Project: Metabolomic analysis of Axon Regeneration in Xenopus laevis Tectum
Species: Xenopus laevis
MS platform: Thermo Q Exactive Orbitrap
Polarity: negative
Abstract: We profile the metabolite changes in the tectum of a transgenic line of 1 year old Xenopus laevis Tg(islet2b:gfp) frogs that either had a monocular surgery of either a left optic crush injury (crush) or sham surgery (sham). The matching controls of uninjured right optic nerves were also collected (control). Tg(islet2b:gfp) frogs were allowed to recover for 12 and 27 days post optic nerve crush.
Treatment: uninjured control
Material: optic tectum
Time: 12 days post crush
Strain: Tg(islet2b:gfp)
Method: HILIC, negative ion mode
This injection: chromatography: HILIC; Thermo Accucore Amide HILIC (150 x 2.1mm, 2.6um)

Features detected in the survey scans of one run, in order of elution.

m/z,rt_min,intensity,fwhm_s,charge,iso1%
236.0870,4.30,1.1e5,12,-,-
119.0339,4.30,1.1e5,30,-,-
222.0802,4.30,8.8e4,16,-,-
128.0343,4.30,8.5e4,7,-,-
260.1406,4.32,2.0e5,14,-,-
87.7084,4.32,9.3e4,15,-,-
155.8648,4.34,1.9e5,18,-,-
92.9736,4.34,1.6e5,27,-,-
116.0342,4.34,1.2e5,27,-,-
138.9794,4.34,6.8e4,7,-,-
256.8220,4.36,1.8e5,17,-,-
138.8591,4.36,1.4e5,14,-,-
68.9944,4.36,1.1e5,34,-,-
236.0959,4.36,9.3e4,37,-,-
203.9468,4.36,6.4e4,8,-,-
250.1118,4.36,5.5e4,5,-,-
117.0182,4.37,2.0e5,19,-,-
164.1016,4.37,1.8e5,26,-,-
131.0340,4.37,1.4e5,24,-,-
87.7155,4.37,1.2e5,8,-,-
87.7114,4.37,1.0e5,27,-,-
192.0509,4.37,9.7e4,24,-,-
187.0970,4.37,8.3e4,29,-,-
142.9281,4.37,7.9e4,7,-,-
123.9010,4.39,2.3e5,7,-,-
158.9778,4.39,1.9e5,18,-,-
201.1223,4.39,1.5e5,12,-,-
115.0390,4.39,1.2e5,28,-,-
90.5178,4.39,1.2e5,23,-,-
91.4905,4.39,1.1e5,10,-,-
187.1065,4.41,1.5e5,34,-,-
253.8269,4.41,1.4e5,25,-,-
87.7091,4.41,1.4e5,15,-,-
258.8191,4.41,1.3e5,17,-,-
87.7110,4.41,1.2e5,13,-,-
87.7104,4.41,8.0e4,17,-,-
171.8299,4.42,1.6e5,20,-,-
121.0284,4.42,1.5e5,21,-,-
164.8378,4.42,1.0e5,7,-,-
98.0235,4.42,9.9e4,15,-,-
144.9909,4.44,7.2e4,16,-,-
150.0664,4.46,2.1e5,19,-,-
87.0075,4.46,1.9e5,26,-,-
164.8385,4.46,8.6e4,6,-,-
162.8410,4.46,7.5e4,9,-,-
181.0807,4.46,6.8e4,10,-,-
130.0499,4.48,9.0e4,25,-,-
196.0723,4.48,6.8e4,12,-,-
87.7160,4.49,1.1e5,15,-,-
126.9349,4.49,1.0e5,24,-,-
128.0343,4.49,8.8e4,16,-,-
469.7128,4.51,6.0e4,13,-,-
87.7184,4.51,5.9e4,8,-,-
91.4906,4.53,9.4e4,10,-,-
250.1117,4.53,8.4e4,15,-,-
441.6815,4.55,1.9e5,4,-,-
635.8271,4.55,7.1e4,10,-,-
156.0559,4.56,1.9e5,10,-,-
157.8706,4.56,1.5e5,16,-,-
212.9789,4.56,1.3e5,25,-,-
87.7132,4.56,1.0e5,16,-,-
111.0188,4.56,8.4e4,13,-,-
161.0712,4.56,7.0e4,19,-,-
133.0397,4.56,6.5e4,17,-,-
246.1249,4.58,2.2e5,32,-,-
91.0211,4.58,1.6e5,10,-,-
305.9635,4.58,1.5e5,9,-,-
121.0132,4.58,1.5e5,27,-,-
307.9611,4.58,1.4e5,6,-,-
178.8334,4.58,1.1e5,10,-,-
90.9100,4.58,9.8e4,8,-,-
71.0125,4.58,5.8e4,10,-,-
73.9693,4.58,5.5e4,9,-,-
232.1090,4.60,2.3e5,9,-,-
194.9238,4.60,2.3e5,5,-,-
172.0912,4.60,2.3e5,15,-,-
148.0065,4.60,2.2e5,7,-,-
177.8649,4.60,1.9e5,9,-,-
105.9593,4.60,1.5e5,10,-,-
130.0136,4.60,1.5e5,8,-,-
191.9284,4.60,1.5e5,5,-,-
179.8400,4.60,1.5e5,4,-,-
179.8622,4.60,1.4e5,9,-,-
181.8374,4.60,1.2e5,5,-,-
216.8768,4.60,1.2e5,3,-,-
178.8148,4.60,1.2e5,7,-,-
297.8694,4.60,1.2e5,17,-,-
142.8958,4.60,1.2e5,6,-,-
222.8297,4.60,1.1e5,7,-,-
179.9022,4.60,1.0e5,14,-,-
176.8167,4.60,1.0e5,5,-,-
228.9940,4.60,9.7e4,37,-,-
159.8686,4.60,9.5e4,12,-,-
141.8671,4.60,9.3e4,9,-,-
421.2270,4.60,7.8e4,31,-,-
181.8993,4.60,4.2e4,10,-,-
125.8981,4.62,1.8e5,8,-,-
182.8961,4.62,1.7e5,4,-,-
224.8267,4.62,1.5e5,6,-,-
203.9468,4.62,1.4e5,10,-,-
211.0648,4.62,1.4e5,24,-,-
206.9441,4.62,1.2e5,4,-,-
196.8423,4.62,1.2e5,15,-,-
138.0187,4.62,9.9e4,24,-,-
222.0802,4.62,9.3e4,13,-,-
159.0656,4.62,7.8e4,25,-,-
249.0993,4.62,6.7e4,8,-,-
143.8641,4.62,4.6e4,8,-,-
181.0808,4.63,5.5e4,9,-,-
87.7092,4.63,4.4e4,7,-,-
223.7984,4.65,2.3e5,8,-,-
177.8441,4.65,1.4e5,12,-,-
165.8358,4.65,1.3e5,8,-,-
225.7956,4.65,1.2e5,9,-,-
165.0004,4.65,1.0e5,8,-,-
178.9767,4.65,9.9e4,10,-,-
162.8346,4.65,9.9e4,12,-,-
127.8963,4.65,8.5e4,7,-,-
224.8033,4.65,8.1e4,10,-,-
218.8170,4.65,7.6e4,8,-,-
219.0903,4.65,6.9e4,16,-,-
238.8581,4.65,6.5e4,10,-,-
126.9349,4.65,5.6e4,5,-,-
179.8413,4.67,1.3e5,7,-,-
176.8363,4.67,1.1e5,10,-,-
181.8602,4.67,5.6e4,10,-,-
439.6845,4.69,1.5e5,5,-,-
244.9855,4.69,1.0e5,18,-,-
138.0115,4.69,1.0e5,31,-,-
162.8416,4.69,8.4e4,10,-,-
209.0613,4.69,5.6e4,6,-,-
91.4917,4.69,4.4e4,5,-,-
352.0730,4.76,2.9e4,4,-,-
135.0749,4.77,1.5e5,10,-,-
91.0265,4.77,6.2e4,5,-,-
169.8733,4.77,2.6e4,12,-,-
439.6847,4.79,1.9e5,8,-,-
443.6787,4.79,1.3e5,8,-,-
437.6879,4.79,9.2e4,8,-,-
413.6504,4.79,8.5e4,9,-,-
469.7129,4.79,7.4e4,8,-,-
471.7099,4.79,5.4e4,4,-,-
91.0174,4.79,5.0e4,5,-,-
195.8055,4.79,4.9e4,7,-,-
465.7189,4.79,4.5e4,7,-,-
409.6566,4.79,2.9e4,8,-,-
171.8703,4.79,2.4e4,12,-,-
161.0712,4.79,1.8e4,7,-,-
143.0341,4.79,1.6e4,10,-,-
133.0133,4.79,1.2e4,4,-,-
445.6758,4.81,3.9e4,8,-,-
197.7996,4.81,1.8e4,14,-,-
297.9592,4.83,1.8e4,16,-,-
130.0581,4.86,1.1e4,6,-,-
142.9090,4.86,9.7e3,5,-,-
91.0115,4.88,1.7e5,5,-,-
177.8443,4.88,1.5e5,4,-,-
179.8416,4.88,1.4e5,4,-,-
161.8492,4.88,1.3e5,4,-,-
163.8463,4.88,1.2e5,4,-,-
172.0835,4.88,1.0e5,3,-,-
265.8515,4.88,1.0e5,4,-,-
411.6534,4.88,9.6e4,9,-,-
267.8484,4.88,8.6e4,12,-,-
381.1607,4.88,6.5e4,4,-,-
467.7161,4.88,6.3e4,8,-,-
156.0560,4.88,6.2e4,5,-,-
415.6474,4.88,5.9e4,9,-,-
222.0802,4.88,5.9e4,8,-,-
166.8331,4.88,5.8e4,5,-,-
879.1748,4.88,5.2e4,5,-,-
250.1119,4.88,5.0e4,4,-,-
898.3379,4.88,4.0e4,23,-,-
160.8382,4.88,4.0e4,13,-,-
172.0924,4.88,3.9e4,10,-,-
165.8434,4.88,3.6e4,4,-,-
135.8932,4.88,3.0e4,9,-,-
197.8372,4.88,3.0e4,5,-,-
132.9219,4.88,2.7e4,8,-,-
183.8341,4.88,2.5e4,8,-,-
182.9880,4.88,2.4e4,15,-,-
116.0029,4.88,2.2e4,16,-,-
110.8979,4.88,2.1e4,8,-,-
172.0933,4.88,1.9e4,7,-,-
128.9982,4.88,1.6e4,7,-,-
166.9237,4.88,1.5e4,5,-,-
70.9448,4.88,1.5e4,8,-,-
293.1765,4.88,1.3e4,6,-,-
132.8991,4.90,4.8e4,4,-,-
91.0257,4.91,9.6e4,5,-,-
150.8887,4.91,7.8e4,13,-,-
145.9227,4.93,1.7e5,4,-,-
142.9280,4.93,7.0e4,4,-,-
87.7096,4.93,2.9e4,14,-,-
118.0000,4.93,9.9e3,7,-,-
181.8888,4.95,2.1e5,12,-,-
159.8444,4.95,1.6e5,19,-,-
223.8493,4.95,1.5e5,5,-,-
135.0749,4.95,1.4e5,5,-,-
173.0844,4.95,1.3e5,4,-,-
